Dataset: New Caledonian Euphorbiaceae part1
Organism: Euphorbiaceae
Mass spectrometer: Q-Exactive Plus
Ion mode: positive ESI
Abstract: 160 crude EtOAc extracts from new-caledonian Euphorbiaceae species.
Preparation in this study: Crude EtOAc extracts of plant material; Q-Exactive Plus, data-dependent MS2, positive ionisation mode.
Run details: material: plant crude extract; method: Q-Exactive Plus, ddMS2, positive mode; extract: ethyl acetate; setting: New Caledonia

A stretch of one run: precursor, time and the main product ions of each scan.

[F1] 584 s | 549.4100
157.1013=684
145.1014=573
133.1012=639
133.0648=601
121.1014=864
119.0856=1000
95.0859=797
93.0704=567
81.0704=600
69.0705=778

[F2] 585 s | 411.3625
411.3624=426
109.0651=323
97.1017=131
97.0652=436
95.0860=102
83.0861=1000
81.0704=355
69.0705=340
57.0706=153
55.0550=223

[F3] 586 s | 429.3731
205.1221=129
191.1064=125
177.0909=125
165.0908=1000
164.0831=81
163.1115=148
149.0959=104
85.1016=82
71.0861=129
57.0705=167

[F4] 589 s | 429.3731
205.1222=133
191.1065=115
177.0908=109
165.0909=1000
164.0831=122
163.1116=130
149.0959=96
85.1016=74
71.0861=122
57.0706=150

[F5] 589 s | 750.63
750.6296=1000
465.3576=9
236.1496=9
123.1171=9
121.1013=9
109.1017=10
106.8469=7
95.0860=8
93.0707=8
81.0701=10

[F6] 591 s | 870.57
593.2762=989
592.2683=351
533.2552=1000
532.2458=37
531.2396=40
519.2390=72
492.2525=38
461.2321=32
460.2250=62
459.2176=141

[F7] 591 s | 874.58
596.2844=253
595.2819=1000
594.2779=969
593.2731=393
536.2641=189
535.2610=806
534.2581=876
533.2545=298
461.2262=128
460.2212=123

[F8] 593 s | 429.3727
205.1222=134
191.1063=109
177.0909=106
165.0908=1000
164.0831=129
163.1116=116
149.0959=91
95.0858=70
71.0861=126
57.0705=159

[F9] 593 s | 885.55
608.2619=306
607.2543=419
579.2617=181
549.2499=481
548.2391=249
547.2339=1000
531.2408=176
503.2452=574
501.2294=187
475.2100=210

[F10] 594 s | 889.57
610.2728=842
609.2686=494
592.2625=621
560.2363=612
550.2528=997
549.2479=650
532.2418=1000
531.2384=513
504.2474=810
503.2429=528

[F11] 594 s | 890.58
611.2761=808
610.2724=740
593.2661=613
592.2636=557
551.2564=1000
550.2514=959
533.2451=862
532.2415=891
505.2504=662
504.2475=833

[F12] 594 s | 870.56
593.2761=978
592.2684=344
533.2552=1000
532.2463=38
531.2398=42
519.2393=73
492.2529=37
461.2327=32
460.2247=61
459.2179=146

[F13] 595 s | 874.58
596.2842=244
595.2817=940
594.2778=1000
593.2731=392
536.2634=179
535.2609=838
534.2578=861
533.2546=311
461.2263=137
460.2213=129

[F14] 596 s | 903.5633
597.2705=540
592.2691=750
591.2604=545
565.2458=814
547.2338=602
537.2536=641
533.2583=695
531.2405=1000
520.2442=451
519.2421=930

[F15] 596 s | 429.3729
415.1525=86
205.1224=127
191.1069=139
177.0913=114
165.0912=1000
164.0833=91
163.1119=131
149.0961=99
71.0862=141
57.0707=162

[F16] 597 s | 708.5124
552.3329=45
551.3294=123
497.2746=54
496.2704=372
495.2671=1000
440.2076=174
439.2043=487
384.1440=36
383.1416=112
57.0707=57

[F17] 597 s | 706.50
551.3298=123
496.2704=181
495.2670=1000
440.2079=67
439.2042=516
383.1415=118
57.0708=45

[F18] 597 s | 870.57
593.2753=991
592.2676=345
533.2545=1000
532.2453=37
531.2393=36
519.2380=69
492.2521=38
460.2243=61
459.2173=136

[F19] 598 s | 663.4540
551.3270=44
496.2689=175
495.2656=961
440.2064=153
439.2030=1000
384.1433=52
383.1405=462
327.0773=92
57.0706=140

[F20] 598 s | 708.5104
552.3325=98
551.3286=135
497.2731=120
496.2699=569
495.2665=1000
440.2074=225
439.2039=562
384.1446=48
383.1414=135
57.0707=85

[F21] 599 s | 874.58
596.2842=219
595.2816=947
594.2776=1000
593.2733=396
536.2636=170
535.2610=845
534.2578=859
533.2545=310
461.2260=140
460.2214=122

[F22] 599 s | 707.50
552.3317=40
551.3282=121
496.2692=314
495.2658=1000
440.2069=129
439.2031=482
383.1413=116
57.0706=61

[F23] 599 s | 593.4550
593.4545=1000
534.2589=329
533.2556=889
505.2198=55
462.2389=49
461.2322=123
460.2233=156
459.2159=41
447.2168=44
327.1561=35

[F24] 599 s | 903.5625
626.2683=192
625.2654=690
624.2568=191
593.2374=128
592.2694=115
566.2484=250
565.2454=1000
537.2545=113
531.2400=155
519.2415=139

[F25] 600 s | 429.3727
311.2945=90
205.1227=136
191.1064=134
177.0910=120
165.0909=1000
164.0833=101
163.1114=154
149.0959=98
71.0861=132
57.0706=212

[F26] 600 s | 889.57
610.2742=898
592.2636=636
560.2371=544
551.2589=460
550.2539=1000
549.2488=632
532.2423=898
531.2392=537
504.2484=788
503.2442=500

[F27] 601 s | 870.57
593.2762=988
592.2684=346
533.2552=1000
532.2461=38
531.2401=39
519.2389=68
492.2525=34
461.2318=33
460.2243=63
459.2178=138

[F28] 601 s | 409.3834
161.1322=227
149.1327=354
137.1325=636
135.1168=337
123.1169=389
121.1013=275
109.1014=685
107.0859=292
95.0860=1000
81.0704=539

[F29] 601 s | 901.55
624.2529=113
623.2499=448
622.2423=146
579.2618=64
564.2325=247
563.2291=1000
519.2412=37
491.2061=48
490.1962=40
489.1903=69

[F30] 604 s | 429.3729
311.2938=119
205.1221=125
191.1064=147
177.0910=120
165.0907=1000
164.0832=96
163.1115=151
149.0961=112
71.0861=134
57.0705=202

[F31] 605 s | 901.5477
624.2516=89
623.2496=440
622.2410=139
579.2636=58
564.2317=239
563.2288=1000
519.2401=44
489.1937=69
69.0706=45
64.0472=85

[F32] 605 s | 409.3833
163.1479=372
149.1323=414
137.1324=405
135.1168=299
123.1169=443
121.1012=368
109.1013=1000
107.0857=248
95.0859=947
81.0703=419

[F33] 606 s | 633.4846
633.4849=1000
452.3568=25
451.3548=70
367.1877=158
205.1162=63
204.1119=783
147.0415=143
109.1018=27
95.0861=25
81.0703=24

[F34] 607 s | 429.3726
311.2938=129
205.1217=143
191.1059=128
177.0903=123
165.0907=1000
163.1112=133
149.0957=95
95.0858=88
71.0860=145
57.0705=187

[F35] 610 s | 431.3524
193.0859=174
167.0701=1000
166.0943=156
166.0623=153
165.0909=582
164.0833=155
151.0753=341
71.0861=295
69.0705=193
57.0706=370

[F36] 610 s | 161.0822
161.0819=1000
134.0710=214
121.0636=556
120.0556=640
105.0699=140
93.0450=272
80.0372=194
79.0296=265
68.0500=161
63.9414=119

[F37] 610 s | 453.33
381.7996=116
336.8016=638
326.8178=119
325.8093=154
318.7914=663
308.8079=410
285.8158=182
226.8940=153
208.8823=130
187.0363=1000

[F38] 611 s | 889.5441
612.2527=151
611.2490=643
610.2409=206
552.2298=224
551.2274=1000
550.2170=54
478.1954=61
477.1898=108
329.1709=53
69.0704=44

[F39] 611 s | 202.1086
202.1098=119
179.0922=60
162.0862=66
161.0819=1000
134.0712=34
121.0638=46
120.0557=141
93.0450=41
79.0297=40

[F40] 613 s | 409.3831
163.1480=351
149.1324=349
137.1324=277
135.1168=312
123.1169=470
121.1014=302
109.1014=852
107.0857=304
95.0859=1000
81.0703=434

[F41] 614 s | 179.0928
179.0936=147
162.1023=67
138.1022=103
137.0821=1000
136.0870=154
110.0716=85
97.0763=88
97.0400=159
95.0607=256
56.0138=232

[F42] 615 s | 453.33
336.8026=680
326.8188=176
325.8097=173
318.7917=832
308.8077=500
291.8046=175
285.8145=188
226.8926=232
208.8823=142
187.0363=1000

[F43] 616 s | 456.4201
456.4201=1000
135.1168=48
109.1014=59
107.0857=50
95.0859=81
93.0702=70
81.0703=222
70.0657=41
69.0704=45
60.0450=113

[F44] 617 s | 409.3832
163.1479=290
149.1322=375
137.1324=496
135.1167=376
123.1169=497
121.1012=363
109.1013=997
107.0858=345
95.0858=1000
81.0703=525

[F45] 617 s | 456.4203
456.4196=1000
109.1013=85
107.0856=81
95.0857=101
93.0701=90
81.0703=346
71.0860=59
70.0657=66
63.9005=84
60.0450=181

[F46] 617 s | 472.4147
472.4145=912
455.4070=268
454.4036=1000
395.3667=113
159.1166=120
109.1010=88
95.0858=116
81.0703=203
71.0859=95
58.0294=183

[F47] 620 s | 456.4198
456.4190=1000
109.1012=41
107.0855=52
95.0857=52
93.0700=54
81.0702=217
71.0859=42
70.0656=58
64.0288=36
60.0449=134

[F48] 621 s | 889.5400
611.2424=301
610.2390=545
582.2019=478
581.2012=1000
551.2265=846
550.2166=363
549.2141=505
537.2119=242
478.1956=299
477.1915=422

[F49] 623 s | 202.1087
202.1086=125
179.0926=56
162.0865=58
161.0821=1000
145.1010=32
134.0711=34
121.0634=39
120.0558=153
93.0450=45
79.0296=54

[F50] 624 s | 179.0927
179.0932=158
162.1020=88
161.0819=60
138.1025=67
137.0821=1000
136.0871=132
110.0715=92
97.0400=158
95.0607=277
56.0138=212

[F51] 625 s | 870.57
593.2752=627
592.2670=350
533.2543=1000
532.2457=43
531.2390=50
519.2385=73
492.2510=40
461.2323=35
460.2227=65
459.2170=160

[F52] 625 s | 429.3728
311.2960=185
205.1221=148
191.1060=119
177.0908=141
165.0909=1000
164.0828=186
163.1111=141
71.0862=130
63.9398=223
57.0706=171

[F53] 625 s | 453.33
453.3298=182
336.8026=961
326.8173=234
325.8102=311
318.7919=1000
308.8067=763
291.8052=186
226.8933=322
208.8828=239
187.0363=826

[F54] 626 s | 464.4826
464.4819=319
198.1851=83
170.1540=86
95.0858=80
88.1124=1000
85.1014=83
83.0858=95
71.0860=454
69.0702=123
57.0705=187

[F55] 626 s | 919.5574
608.2632=287
563.2665=702
549.2511=359
535.2637=376
519.2815=513
518.2316=401
503.2461=412
491.2439=1000
477.2739=433
475.2088=275

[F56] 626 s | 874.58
596.2830=169
595.2813=677
594.2770=781
593.2727=373
536.2640=198
535.2610=1000
534.2578=966
533.2545=338
461.2255=160
460.2221=157

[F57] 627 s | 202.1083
202.1085=130
179.0921=78
162.0869=57
161.0818=1000
134.0709=44
121.0633=40
120.0555=183
93.0450=66
79.0294=53

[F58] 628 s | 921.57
564.2690=848
563.2637=422
536.2810=567
520.2862=662
504.2480=443
492.2480=1000
491.2430=762
478.2656=421
477.2633=424
476.2128=446

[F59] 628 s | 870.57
593.2755=605
592.2677=349
533.2546=1000
532.2457=43
531.2392=46
519.2384=76
492.2521=40
461.2320=33
460.2242=67
459.2174=157

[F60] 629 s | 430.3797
430.3771=54
311.2955=80
205.1222=116
177.0913=44
167.0702=106
166.0944=94
165.0910=1000
164.0831=309
71.0860=48
57.0705=62
